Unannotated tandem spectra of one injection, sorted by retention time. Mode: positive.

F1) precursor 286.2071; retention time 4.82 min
```text
146.0621 (156)
147.0692 (77)
174.0609 (46)
175.0666 (446)
186.0595 (1000)
187.0641 (74)
188.0733 (175)
189.0825 (46)
200.0748 (111)
202.0924 (70)
```

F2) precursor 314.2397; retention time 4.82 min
```text
146.0644 (301)
159.0708 (652)
172.0799 (424)
174.0597 (281)
175.0647 (1000)
186.0878 (217)
188.0758 (439)
198.0931 (223)
212.1136 (219)
312.2380 (521)
```

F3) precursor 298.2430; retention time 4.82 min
```text
159.0723 (1000)
172.0793 (468)
173.0872 (128)
184.0795 (724)
185.0873 (451)
186.0978 (149)
188.0719 (109)
198.0997 (106)
199.1005 (117)
200.1054 (102)
```

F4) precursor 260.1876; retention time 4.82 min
```text
147.0662 (250)
160.0810 (199)
174.0595 (157)
175.0642 (1000)
176.0690 (412)
176.8711 (139)
186.0622 (208)
216.1000 (148)
247.0952 (153)
258.1612 (199)
```

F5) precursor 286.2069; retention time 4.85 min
```text
146.0654 (136)
175.0666 (334)
176.0719 (48)
186.0604 (1000)
187.0625 (82)
188.0759 (177)
189.0804 (59)
200.0760 (72)
201.0860 (50)
202.0900 (60)
```

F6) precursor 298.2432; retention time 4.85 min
```text
159.0708 (687)
160.0763 (188)
168.0840 (298)
172.0796 (479)
173.0882 (289)
184.0799 (1000)
185.0859 (621)
186.0926 (188)
198.0940 (134)
296.2060 (243)
```

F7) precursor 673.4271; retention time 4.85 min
```text
211.1347 (111)
315.1090 (489)
315.2130 (40)
333.1220 (82)
357.2109 (40)
381.2648 (1000)
382.2748 (94)
503.2493 (115)
505.2566 (56)
527.3266 (187)
```

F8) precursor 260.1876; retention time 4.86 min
```text
130.0720 (117)
146.0608 (117)
147.0711 (208)
148.0808 (75)
159.0748 (91)
175.0680 (1000)
176.0726 (170)
188.0809 (128)
189.0789 (181)
258.1586 (159)
```

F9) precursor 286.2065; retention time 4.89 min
```text
146.0659 (122)
147.0713 (60)
174.0584 (106)
175.0681 (409)
176.0738 (88)
186.0609 (1000)
187.0614 (107)
188.0751 (240)
201.0839 (83)
202.0964 (62)
```

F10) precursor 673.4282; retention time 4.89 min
```text
169.0549 (112)
211.1338 (156)
315.1132 (730)
333.1222 (106)
381.2644 (1000)
382.2698 (325)
503.2484 (483)
504.2507 (92)
527.3230 (231)
528.3239 (121)
```

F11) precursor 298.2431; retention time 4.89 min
```text
159.0727 (891)
168.0831 (169)
172.0802 (858)
184.0780 (1000)
185.0873 (456)
186.0911 (399)
187.1017 (127)
198.0985 (238)
210.0946 (191)
296.2086 (249)
```

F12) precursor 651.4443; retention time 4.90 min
```text
111.1229 (76)
135.1220 (251)
153.1326 (1000)
154.1348 (181)
171.1432 (818)
172.1481 (101)
189.1526 (74)
257.1045 (118)
275.1180 (90)
293.1304 (68)
```

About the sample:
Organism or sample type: Pseudomonas aeruginosa
Instrument: microTOF LC
Sample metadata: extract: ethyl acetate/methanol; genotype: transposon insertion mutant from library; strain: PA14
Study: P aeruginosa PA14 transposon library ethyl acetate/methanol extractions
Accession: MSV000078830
